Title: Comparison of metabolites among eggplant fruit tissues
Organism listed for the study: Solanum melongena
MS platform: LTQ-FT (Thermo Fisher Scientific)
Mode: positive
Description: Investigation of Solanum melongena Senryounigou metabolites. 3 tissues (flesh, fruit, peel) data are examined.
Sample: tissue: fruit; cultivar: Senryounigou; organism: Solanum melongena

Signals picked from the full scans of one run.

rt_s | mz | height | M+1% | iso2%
939 | 389.108 | 1.5e3 | - | -
939 | 660.216 | 1.3e3 | - | -
944 | 660.227 | 2.6e3 | - | -
944 | 377.043 | 9.6e2 | - | -
944 | 380.022 | 9.2e2 | - | -
944 | 610.297 | 7.4e2 | - | -
944 | 625.247 | 5.5e2 | - | -
944 | 391.291 | 5.5e2 | - | -
947 | 355.102 | 3.3e3 | - | -
947 | 609.267 | 2.4e3 | - | -
947 | 540.612 | 1.7e3 | - | -
947 | 376.053 | 6.6e2 | - | -
949 | 469.354 | 1.5e3 | - | -
949 | 810.850 | 8.4e2 | - | -
949 | 1140.705 | 5.3e2 | - | -
952 | 1184.398 | 3.4e3 | - | -
952 | 851.235 | 6.9e2 | - | -
957 | 540.947 | 2.1e3 | - | -
957 | 1101.613 | 1.5e3 | - | -
960 | 551.854 | 2.0e3 | - | -
960 | 543.713 | 1.9e3 | - | -
962 | 117.571 | 2.8e3 | - | -
962 | 188.017 | 7.2e2 | - | -
962 | 810.484 | 5.7e2 | - | -
965 | 1057.247 | 2.2e3 | - | -
965 | 1101.746 | 1.5e3 | - | -
965 | 478.226 | 1.2e3 | - | -
965 | 381.036 | 1.1e3 | - | -
967 | 376.019 | 1.5e3 | - | -
970 | 266.232 | 1.2e3 | - | -
973 | 377.041 | 1.4e3 | - | -
973 | 811.374 | 1.3e3 | - | -
973 | 1119.694 | 7.5e2 | - | -
973 | 235.186 | 5.6e2 | - | -
975 | 637.712 | 2.6e3 | - | -
975 | 502.254 | 1.3e3 | - | -
975 | 601.202 | 1.0e3 | - | -
978 | 304.640 | 1.0e3 | - | -
978 | 1215.391 | 1.0e3 | - | -
981 | 377.031 | 5.4e2 | - | -
983 | 304.638 | 9.1e2 | - | -
983 | 603.244 | 8.5e2 | - | -
983 | 810.850 | 8.3e2 | - | -
983 | 378.050 | 6.2e2 | - | -
986 | 380.039 | 9.6e2 | - | -
986 | 1101.576 | 7.6e2 | - | -
986 | 811.396 | 6.8e2 | - | -
986 | 380.043 | 5.4e2 | - | -
989 | 841.331 | 1.2e3 | - | -
989 | 1118.813 | 9.8e2 | - | -
989 | 625.247 | 6.3e2 | - | -
994 | 503.258 | 2.9e3 | - | -
994 | 265.142 | 1.8e3 | - | -
994 | 603.194 | 1.7e3 | - | -
994 | 1101.532 | 1.3e3 | - | -
994 | 236.179 | 8.3e2 | - | -
994 | 840.250 | 7.0e2 | - | -
996 | 823.312 | 1.5e3 | - | -
999 | 1012.253 | 1.6e3 | - | -
999 | 840.369 | 1.1e3 | - | -
999 | 198.185 | 1.0e3 | - | -
999 | 611.287 | 1.0e3 | - | -
999 | 1119.816 | 8.5e2 | - | -
999 | 840.225 | 8.0e2 | - | -
1002 | 811.444 | 1.1e3 | - | -
1002 | 502.264 | 1.0e3 | - | -
1002 | 609.241 | 1.0e3 | - | -
1002 | 854.336 | 9.5e2 | - | -
1002 | 380.027 | 5.9e2 | - | -
1004 | 822.309 | 3.5e3 | - | -
1004 | 1185.380 | 2.6e3 | 59 | -
1004 | 821.325 | 2.6e3 | - | -
1004 | 1118.776 | 2.0e3 | - | -
1004 | 1141.660 | 9.2e2 | - | -
1007 | 840.271 | 1.3e3 | 69 | -
1007 | 810.347 | 1.2e3 | - | -
1007 | 810.895 | 1.2e3 | - | -
1007 | 610.259 | 1.1e3 | - | -
1007 | 551.857 | 9.1e2 | - | -
1009 | 810.462 | 1.6e3 | - | -
1009 | 584.187 | 1.6e3 | - | -
1009 | 840.349 | 1.3e3 | - | -
1009 | 376.019 | 1.2e3 | - | -
1009 | 1288.309 | 9.5e2 | - | -
1009 | 235.187 | 5.8e2 | - | -
1012 | 1118.640 | 9.5e2 | - | -
1015 | 609.229 | 1.3e3 | - | -
1015 | 376.053 | 6.7e2 | - | -
1018 | 811.920 | 2.1e3 | - | -
1018 | 1118.689 | 1.3e3 | - | -
1020 | 810.394 | 1.4e3 | - | -
1023 | 474.226 | 2.9e3 | - | -
1023 | 712.208 | 1.7e3 | - | -
1023 | 822.331 | 1.1e3 | - | -
1023 | 405.197 | 6.8e2 | - | -
1025 | 469.354 | 1.7e3 | - | -
1025 | 198.185 | 1.2e3 | - | -
1027 | 237.135 | 2.4e3 | - | -
1027 | 540.612 | 2.1e3 | - | -
1027 | 475.232 | 2.1e3 | - | -
